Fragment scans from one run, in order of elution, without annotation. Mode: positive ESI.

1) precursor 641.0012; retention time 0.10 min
Abundant (> 50 %) at m/z 602.0181.
Less abundant (10–50 %) at m/z 328.4977; 582.0116.

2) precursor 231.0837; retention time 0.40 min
Abundant (> 50 %) at m/z 142.0861; 229.1553.
Less abundant (10–50 %) at m/z 70.0655; 96.0823.
Low abundance (≤ 10 %) at m/z 98.9738; 114.0538; 114.0897; 128.9805; 143.0877.

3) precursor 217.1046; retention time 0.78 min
Abundant (> 50 %) at m/z 215.1295.
Less abundant (10–50 %) at m/z 173.1070; 217.1030.
Low abundance (≤ 10 %) at m/z 133.0747; 157.0778; 158.0807; 158.9294; 174.1015; 198.1044.

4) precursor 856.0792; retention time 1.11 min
Abundant (> 50 %) at m/z 235.0577.
Less abundant (10–50 %) at m/z 236.0604; 644.0098.
Low abundance (≤ 10 %) at m/z 233.0746; 237.0634; 645.0194.

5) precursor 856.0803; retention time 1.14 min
Abundant (> 50 %) at m/z 235.0578.
Less abundant (10–50 %) at m/z 236.0621; 644.0110.
Low abundance (≤ 10 %) at m/z 237.0637; 645.0132.

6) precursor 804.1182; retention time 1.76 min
Abundant (> 50 %) at m/z 183.0991.
Less abundant (10–50 %) at m/z 181.0828; 184.1017; 644.0168.
Low abundance (≤ 10 %) at m/z 185.0773.

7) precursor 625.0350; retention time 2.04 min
Abundant (> 50 %) at m/z 622.0286.
Less abundant (10–50 %) at m/z 540.0061; 623.0314.
Low abundance (≤ 10 %) at m/z 393.9699; 455.9882; 475.9938; 477.9889; 558.0175.

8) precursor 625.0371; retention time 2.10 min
Abundant (> 50 %) at m/z 622.0288.
Less abundant (10–50 %) at m/z 540.0052; 623.0311.
Low abundance (≤ 10 %) at m/z 393.9707; 455.9871; 475.9937; 477.9891; 558.0164.

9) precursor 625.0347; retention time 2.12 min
Abundant (> 50 %) at m/z 622.0289.
Less abundant (10–50 %) at m/z 540.0064; 623.0318.
Low abundance (≤ 10 %) at m/z 393.9708; 455.9885; 475.9939; 477.9886; 558.0178.

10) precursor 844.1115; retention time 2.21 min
Abundant (> 50 %) at m/z 223.0948.
Less abundant (10–50 %) at m/z 224.0991; 225.1084; 644.0114.
Low abundance (≤ 10 %) at m/z 226.1130.

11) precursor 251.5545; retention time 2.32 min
Abundant (> 50 %) at m/z 139.0392.
Less abundant (10–50 %) at m/z 110.9759; 123.0432; 140.0399; 147.9836; 160.9913; 165.9921; 172.9901; 174.0241; 178.9996; 184.0048; 191.0022; 209.0119; 222.9923; 227.0267.
Low abundance (≤ 10 %) at m/z 144.9945; 151.0392; 163.0392; 165.0212; 183.0304; 197.0131; 225.0085.

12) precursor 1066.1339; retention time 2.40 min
Abundant (> 50 %) at m/z 445.1098; 644.0105.
Less abundant (10–50 %) at m/z 446.1129; 622.0267; 645.0092.
Low abundance (≤ 10 %) at m/z 447.1140; 461.0811; 479.0886; 551.0443; 646.0199.

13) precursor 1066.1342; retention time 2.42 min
Abundant (> 50 %) at m/z 445.1106; 644.0124.
Less abundant (10–50 %) at m/z 446.1143.
Low abundance (≤ 10 %) at m/z 171.0981; 447.1180; 622.0244; 643.9338; 645.0134.

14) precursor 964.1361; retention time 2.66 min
Abundant (> 50 %) at m/z 644.0106.
Less abundant (10–50 %) at m/z 343.1172; 645.0102.
Low abundance (≤ 10 %) at m/z 226.9524; 344.1117; 646.0275.

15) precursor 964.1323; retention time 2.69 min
Abundant (> 50 %) at m/z 644.0099.
Less abundant (10–50 %) at m/z 343.1145; 645.0157.
Low abundance (≤ 10 %) at m/z 226.9477; 344.1264.

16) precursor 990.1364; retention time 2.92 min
Abundant (> 50 %) at m/z 369.1160.
Less abundant (10–50 %) at m/z 370.1180; 644.0107.
Low abundance (≤ 10 %) at m/z 371.1186; 387.1337; 645.0097.

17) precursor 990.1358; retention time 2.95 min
Abundant (> 50 %) at m/z 369.1157.
Less abundant (10–50 %) at m/z 370.1201; 644.0093.
Low abundance (≤ 10 %) at m/z 371.1217; 387.1327; 645.0113.

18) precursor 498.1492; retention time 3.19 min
Abundant (> 50 %) at m/z 185.0807.
Less abundant (10–50 %) at m/z 153.0541; 186.0848; 317.0844.
Low abundance (≤ 10 %) at m/z 133.0497; 154.0616; 167.0698; 170.0573; 194.0558; 197.0810; 201.0058; 206.0548; 207.0624; 209.0809; 227.0913; 259.0651; 268.0703; 385.0821; 403.0915; 411.1260; 427.0950; 471.1094.

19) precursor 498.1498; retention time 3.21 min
Abundant (> 50 %) at m/z 185.0811.
Less abundant (10–50 %) at m/z 153.0540; 186.0847; 317.0858.
Low abundance (≤ 10 %) at m/z 97.0271; 125.0597; 158.9960; 167.0699; 169.0459; 192.0387; 194.0582; 197.0814; 201.0054; 206.0575; 207.0606; 209.0815; 227.0907; 259.0651; 263.0910; 369.1178; 411.1296; 471.1079.

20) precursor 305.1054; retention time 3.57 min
Abundant (> 50 %) at m/z 123.0438; 151.0383.
Less abundant (10–50 %) at m/z 147.0434; 197.0608; 207.0632.
Low abundance (≤ 10 %) at m/z 119.0476; 135.0416; 137.0534; 149.0950; 161.0610; 163.0387; 165.0533; 169.0690; 173.0563; 177.0542; 179.0696; 181.0488; 187.0685; 189.0564; 193.0458; 209.0483; 215.0635.

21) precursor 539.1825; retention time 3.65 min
Abundant (> 50 %) at m/z 181.0493; 539.1871.
Less abundant (10–50 %) at m/z 175.0358; 249.1117; 267.1563; 329.0816.
Low abundance (≤ 10 %) at m/z 139.0385; 140.0702; 155.0695; 185.0437; 249.0671; 284.1078; 285.1119; 295.1475; 309.1312; 339.1231; 343.1125; 387.1448; 477.1718; 479.1539; 537.1564.

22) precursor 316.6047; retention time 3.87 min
Abundant (> 50 %) at m/z 98.9750; 110.9749; 159.0809; 167.0700; 181.0493; 187.0756; 249.1131.
Less abundant (10–50 %) at m/z 128.9851; 131.0862; 144.0558; 149.0597; 169.0749; 170.9964; 171.0811; 177.9922; 189.0922; 204.0771; 205.0861; 219.1004; 225.0068; 231.1041; 232.0254.

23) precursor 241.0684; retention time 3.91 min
Abundant (> 50 %) at m/z 221.1642.
Less abundant (10–50 %) at m/z 82.0526; 95.0602; 193.1692; 222.1666; 239.1730.
Low abundance (≤ 10 %) at m/z 81.0454; 121.0742; 139.0078; 151.1214.

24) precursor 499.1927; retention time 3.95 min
Abundant (> 50 %) at m/z 181.0495.
Less abundant (10–50 %) at m/z 499.1930.
Low abundance (≤ 10 %) at m/z 140.0484; 151.0375; 153.0537; 155.0722; 182.0526; 199.0605; 267.1593; 325.0949; 343.0995; 480.2063; 497.2264; 497.2747.

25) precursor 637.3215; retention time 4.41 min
Abundant (> 50 %) at m/z 344.1726.
Less abundant (10–50 %) at m/z 343.1670; 345.1754; 469.2574; 512.2419; 637.3242.
Low abundance (≤ 10 %) at m/z 167.0706; 271.1407; 285.1582; 324.1535; 346.1761; 468.2509; 470.2573; 513.2404; 602.0219; 633.8384; 634.8497.

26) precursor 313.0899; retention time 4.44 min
Abundant (> 50 %) at m/z 156.0764.
Less abundant (10–50 %) at m/z 92.0491; 108.0443; 156.0109; 218.0247; 311.0812.
Low abundance (≤ 10 %) at m/z 99.0424; 125.0566; 126.0639; 127.0508; 141.0548; 149.0600; 154.0602; 155.0692; 157.0130; 157.0799; 158.0058; 159.0642; 173.0587; 230.0807; 245.1025; 313.0879.

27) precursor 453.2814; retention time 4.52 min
Abundant (> 50 %) at m/z 451.2625; 453.2824.
Less abundant (10–50 %) at m/z 451.2342.
Low abundance (≤ 10 %) at m/z 109.0633; 125.0608; 156.9166; 157.1031; 167.0683; 179.1067; 181.0481; 207.1506; 239.0907; 251.1220; 309.1289; 333.1624; 335.1844; 337.1674; 433.2155; 433.2596; 435.2648; 450.2125; 450.2567.

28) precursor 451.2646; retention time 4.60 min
Abundant (> 50 %) at m/z 451.2665.
Less abundant (10–50 %) at m/z 449.2156; 449.2491.
Low abundance (≤ 10 %) at m/z 91.0564; 111.0807; 140.0680; 151.0744; 193.1345; 204.0424; 249.1455; 251.1225; 267.1208; 324.0867; 335.1465; 335.1831; 377.1217; 391.1649; 393.2339; 431.2078; 433.2564; 435.2746.

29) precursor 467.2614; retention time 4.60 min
Abundant (> 50 %) at m/z 110.0721; 465.2438; 467.2641.
Less abundant (10–50 %) at m/z 140.0712; 151.0744; 156.0777; 251.0904; 251.1236; 265.1396; 422.3006; 423.3044; 424.3223; 449.2571; 464.2409.
Low abundance (≤ 10 %) at m/z 232.1300; 305.0972; 323.1505; 335.1860; 351.1769; 421.1878.

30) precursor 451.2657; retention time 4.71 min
Abundant (> 50 %) at m/z 451.2651.
Less abundant (10–50 %) at m/z 335.1487; 435.2724; 449.2502.
Low abundance (≤ 10 %) at m/z 156.0128; 237.1089; 293.1308; 295.1591; 333.1691; 349.1649; 391.1859; 431.2527; 433.2096; 433.2537; 434.2625; 448.2292.

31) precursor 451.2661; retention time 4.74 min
Abundant (> 50 %) at m/z 430.3327; 431.3350; 451.2668.
Less abundant (10–50 %) at m/z 128.0703; 435.2719; 449.2494.
Low abundance (≤ 10 %) at m/z 121.1002; 140.0686; 151.0376; 153.0557; 162.1396; 167.0712; 193.0836; 227.1267; 251.1262; 255.2100; 265.1423; 295.1539; 393.2213; 432.3361; 433.2528; 448.2709.

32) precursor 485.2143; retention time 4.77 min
Abundant (> 50 %) at m/z 485.2137.
Less abundant (10–50 %) at m/z 267.1202; 483.2190; 483.2504; 483.2859.
Low abundance (≤ 10 %) at m/z 140.0678; 184.0719; 233.0757; 267.1565.

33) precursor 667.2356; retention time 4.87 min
Abundant (> 50 %) at m/z 667.2360.
Less abundant (10–50 %) at m/z 440.1455; 622.0327.
Low abundance (≤ 10 %) at m/z 81.0707; 349.2049; 441.1482; 664.2896; 665.3195.

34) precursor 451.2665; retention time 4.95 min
Abundant (> 50 %) at m/z 449.2494; 451.2667.
Less abundant (10–50 %) at m/z 335.1853; 449.2164.
Low abundance (≤ 10 %) at m/z 125.0978; 141.0903; 157.0882; 171.1019; 191.1017; 227.1272; 231.1208; 251.1283; 265.1459; 295.0529; 336.1879; 393.2231; 430.3330; 431.2352; 431.3347; 433.2599; 448.2392; 448.2744.

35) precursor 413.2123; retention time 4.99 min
Abundant (> 50 %) at m/z 413.2149.
Less abundant (10–50 %) at m/z 411.2713.
Low abundance (≤ 10 %) at m/z 99.0802; 111.0815; 133.1011; 167.0700; 171.1035; 175.1130; 181.0455; 207.1036; 209.1179; 211.0938; 410.2537; 411.2351.

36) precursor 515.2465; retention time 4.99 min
Abundant (> 50 %) at m/z 515.2466.
Less abundant (10–50 %) at m/z 453.2473; 469.2411; 512.2026; 513.2288; 513.2618.
Low abundance (≤ 10 %) at m/z 149.0978; 155.1056; 211.0935; 295.1535; 327.0839; 327.1404; 339.1092; 495.1602; 497.2404.

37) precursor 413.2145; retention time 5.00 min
Abundant (> 50 %) at m/z 413.2161.
Less abundant (10–50 %) at m/z 411.1991; 411.2335.
Low abundance (≤ 10 %) at m/z 99.0464; 123.0805; 139.0752; 149.0958; 167.0685; 225.1037; 265.0715; 410.2259.

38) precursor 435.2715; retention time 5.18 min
Abundant (> 50 %) at m/z 435.2701.
Less abundant (10–50 %) at m/z 319.1517; 433.2211; 433.2554.
Low abundance (≤ 10 %) at m/z 107.0844; 111.0831; 147.0811; 157.0896; 161.0687; 213.1092; 227.1310; 228.1184; 231.1244; 245.1382; 251.1243; 291.1570; 320.1571; 335.1841; 359.1788; 377.1955; 417.2239; 417.2601.

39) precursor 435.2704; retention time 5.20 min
Abundant (> 50 %) at m/z 435.2701.
Less abundant (10–50 %) at m/z 319.1510; 433.2191; 433.2556.
Low abundance (≤ 10 %) at m/z 95.0842; 123.0403; 123.0787; 125.0925; 189.1098; 193.1235; 227.1285; 231.1215; 235.0968; 245.1423; 251.1257; 320.1502; 321.1631; 335.1806; 349.2032; 377.1930; 401.2155; 417.2622.

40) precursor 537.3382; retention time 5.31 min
Abundant (> 50 %) at m/z 535.3213; 537.3383.
Less abundant (10–50 %) at m/z 419.2376; 534.3081.
Low abundance (≤ 10 %) at m/z 97.1001; 107.0487; 123.0432; 151.0795; 177.0551; 205.0464; 225.1106; 295.1091; 337.1989; 356.1172; 379.2076; 380.2109; 420.2467; 437.2514; 463.2305; 477.2535; 477.2826; 517.3149.

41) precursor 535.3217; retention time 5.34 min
Abundant (> 50 %) at m/z 533.3052; 535.3206.
Low abundance (≤ 10 %) at m/z 140.0711; 163.0719; 193.1241; 194.0564; 209.1200; 223.0910; 245.1179; 293.1725; 309.1736; 335.1855; 377.1926; 379.2093; 393.1889; 405.2078; 418.2298; 419.2039; 419.2332; 437.2549; 477.2818; 515.3013.

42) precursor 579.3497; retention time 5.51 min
Abundant (> 50 %) at m/z 577.3326; 579.3506.
Less abundant (10–50 %) at m/z 463.2656.
Low abundance (≤ 10 %) at m/z 193.0842; 227.1240; 320.1855; 353.1978; 365.1878; 379.2115; 381.2002; 421.2663; 423.2779; 435.2351; 437.2519; 438.2568; 464.2706; 465.2830; 519.2920; 521.3087; 523.3254; 576.3284; 577.2443.

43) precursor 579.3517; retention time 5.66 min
Abundant (> 50 %) at m/z 577.3324; 579.3506.
Less abundant (10–50 %) at m/z 363.2154; 437.2510; 461.2481; 463.2693; 519.2916; 576.3220.
Low abundance (≤ 10 %) at m/z 123.0404; 125.0958; 251.1249; 267.1213; 309.1772; 321.1684; 375.2087; 377.2321; 464.2662; 503.2982; 521.3277; 545.2972; 559.3222; 577.2433.

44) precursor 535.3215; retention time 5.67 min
Abundant (> 50 %) at m/z 533.3054; 535.3241.
Less abundant (10–50 %) at m/z 309.1701; 419.2385.
Low abundance (≤ 10 %) at m/z 139.0720; 140.0682; 143.1064; 149.0604; 191.1021; 227.1291; 245.1369; 291.1630; 377.1942; 417.2374; 475.2605; 477.2859; 517.2779; 532.2891.

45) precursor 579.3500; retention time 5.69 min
Abundant (> 50 %) at m/z 577.3347; 579.3477.
Low abundance (≤ 10 %) at m/z 163.0757; 183.0977; 209.1158; 222.1230; 335.1858; 337.1964; 349.1706; 353.2122; 363.2112; 435.2401; 437.2574; 461.2440; 463.2692; 464.2713; 477.2861; 479.2709; 519.2834; 521.3102; 539.2634; 576.3080.

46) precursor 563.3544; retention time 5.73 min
Abundant (> 50 %) at m/z 561.3364; 563.3530.
Less abundant (10–50 %) at m/z 251.1268.
Low abundance (≤ 10 %) at m/z 105.0720; 125.0960; 167.0685; 189.0880; 189.1252; 265.1393; 363.2159; 364.2236; 447.2690; 448.2881; 449.2487; 506.3179; 547.3502; 560.3152; 561.4160.

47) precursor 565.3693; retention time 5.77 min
Abundant (> 50 %) at m/z 563.3550; 565.3693.
Less abundant (10–50 %) at m/z 562.3461.
Low abundance (≤ 10 %) at m/z 124.0865; 141.0700; 149.0563; 177.0544; 189.1057; 207.0687; 215.1788; 223.1339; 227.1296; 249.1508; 251.1239; 363.2075; 421.2487; 447.2660; 449.2424; 449.2908; 505.3094; 563.2803.

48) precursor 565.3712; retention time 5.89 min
Abundant (> 50 %) at m/z 563.3568; 565.3722.
Low abundance (≤ 10 %) at m/z 125.0951; 149.0603; 149.0961; 209.1117; 217.0862; 227.1284; 249.1081; 249.1456; 251.1283; 351.1824; 381.1872; 395.2090; 421.2502; 447.2699; 448.2852; 449.2140; 489.2740; 505.3145; 547.3472; 562.3427.

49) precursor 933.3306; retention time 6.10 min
Abundant (> 50 %) at m/z 933.3311.
Low abundance (≤ 10 %) at m/z 177.0543; 563.2249; 739.2690; 740.2874; 931.4174; 931.5115.

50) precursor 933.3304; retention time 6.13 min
Abundant (> 50 %) at m/z 933.3306.
Low abundance (≤ 10 %) at m/z 226.9542; 413.1148; 740.2796.

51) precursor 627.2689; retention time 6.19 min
Abundant (> 50 %) at m/z 624.0344; 627.2661.
Less abundant (10–50 %) at m/z 213.1134; 227.1274; 245.0698; 263.0801; 439.1647; 440.1645; 453.1815; 457.1736; 542.0046; 625.0349; 625.3428.
Low abundance (≤ 10 %) at m/z 228.1323; 301.0940; 401.1478; 454.1801; 458.1797; 471.1924; 560.0151; 623.0272; 624.3483.

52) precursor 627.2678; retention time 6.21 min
Abundant (> 50 %) at m/z 624.0345.
Less abundant (10–50 %) at m/z 213.1133; 227.1290; 245.0715; 439.1678; 453.1792; 457.1741; 542.0098; 625.0363; 625.3220; 627.2657.
Low abundance (≤ 10 %) at m/z 125.0957; 177.0923; 207.0985; 227.0581; 228.1293; 263.0774; 440.1639; 458.1747; 471.1869; 560.0214; 624.3205.

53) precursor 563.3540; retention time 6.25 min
Abundant (> 50 %) at m/z 561.3373; 563.3544.
Less abundant (10–50 %) at m/z 227.1267.
Low abundance (≤ 10 %) at m/z 167.1073; 207.0993; 245.1421; 250.1506; 281.1366; 363.2175; 403.2075; 421.2580; 445.2498; 447.2682; 545.3431; 560.3237.

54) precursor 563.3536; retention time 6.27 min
Abundant (> 50 %) at m/z 561.3377; 563.3554.
Less abundant (10–50 %) at m/z 505.3081; 560.3287.
Low abundance (≤ 10 %) at m/z 125.0946; 140.0659; 149.0936; 193.1221; 250.1524; 363.2110; 377.2324; 421.2643; 445.2581; 447.2736; 464.2714.

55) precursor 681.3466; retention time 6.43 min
Abundant (> 50 %) at m/z 681.3466.
Less abundant (10–50 %) at m/z 437.2122; 493.2451; 679.3497; 679.4569.
Low abundance (≤ 10 %) at m/z 121.1025; 123.0445; 125.0951; 227.1281; 253.1420; 267.1208; 321.1409; 438.2122; 494.2470; 661.4487; 663.3652; 678.3613; 678.4013.

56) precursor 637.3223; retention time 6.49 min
Abundant (> 50 %) at m/z 637.3177.
Less abundant (10–50 %) at m/z 211.0965; 449.2140; 635.3021; 635.3750.
Low abundance (≤ 10 %) at m/z 109.1012; 125.0952; 171.1061; 213.1106; 227.1275; 293.1714; 351.1962; 435.1975; 437.2151; 467.2249; 634.3636.

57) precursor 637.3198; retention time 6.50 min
Abundant (> 50 %) at m/z 637.3203.
Less abundant (10–50 %) at m/z 449.2149; 635.3773.
Low abundance (≤ 10 %) at m/z 111.0819; 123.0411; 157.0855; 163.1115; 193.1205; 207.1006; 219.1024; 227.1334; 239.1260; 309.1645; 335.1850; 393.2306; 419.2435; 423.1982; 437.2140; 521.3045; 593.0001; 634.3198; 634.3665.

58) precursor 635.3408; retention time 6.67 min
Abundant (> 50 %) at m/z 635.3401.
Less abundant (10–50 %) at m/z 249.1093; 447.2393; 633.3461.
Low abundance (≤ 10 %) at m/z 107.0847; 191.0992; 193.1181; 227.1321; 275.1528; 387.2292; 409.2200; 437.2231; 475.2361; 593.3081; 632.3511.

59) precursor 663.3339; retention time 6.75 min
Abundant (> 50 %) at m/z 663.3345.
Less abundant (10–50 %) at m/z 249.1098; 475.2302.
Low abundance (≤ 10 %) at m/z 123.0421; 123.0803; 124.0850; 125.0961; 171.1016; 189.1128; 211.0938; 227.1275; 231.1501; 250.1132; 251.1160; 323.1573; 437.2159; 438.2247; 476.2318; 520.2726; 622.0265; 660.3817; 661.3879.

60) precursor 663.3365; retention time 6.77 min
Abundant (> 50 %) at m/z 663.3338.
Less abundant (10–50 %) at m/z 227.1287; 249.1128; 437.2110; 475.2302; 661.3878.
Low abundance (≤ 10 %) at m/z 109.0996; 124.0866; 189.1113; 207.1349; 213.1113; 250.1141; 267.1519; 338.1509; 356.1485; 373.2337; 476.2357; 622.0307; 660.3317; 660.3934; 661.3212.

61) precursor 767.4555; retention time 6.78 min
Abundant (> 50 %) at m/z 767.4541.
Less abundant (10–50 %) at m/z 579.3550; 765.4266.
Low abundance (≤ 10 %) at m/z 123.0421; 189.1134; 191.1107; 437.2269; 580.3516; 764.4126.

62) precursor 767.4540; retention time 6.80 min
Abundant (> 50 %) at m/z 767.4518.
Less abundant (10–50 %) at m/z 437.2170; 765.4335.
Low abundance (≤ 10 %) at m/z 125.1007; 139.1141; 151.1116; 155.1091; 211.0908; 227.1250; 245.1351; 330.9160; 351.2103; 353.2300; 575.3710; 579.3484; 580.3470; 764.4156; 765.3398.

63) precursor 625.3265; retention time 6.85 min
Abundant (> 50 %) at m/z 622.0286.
Less abundant (10–50 %) at m/z 540.0058; 623.0316.
Low abundance (≤ 10 %) at m/z 393.9710; 415.9741; 455.9872; 475.9938; 477.9888; 541.0101; 558.0181.

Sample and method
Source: Homo sapiens
MS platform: maXis
Preparation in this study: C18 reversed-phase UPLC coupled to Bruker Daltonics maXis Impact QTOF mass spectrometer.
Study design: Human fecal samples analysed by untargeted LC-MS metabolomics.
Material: feces
Method: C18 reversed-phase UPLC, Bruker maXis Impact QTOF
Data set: ONR - Human- QTOF
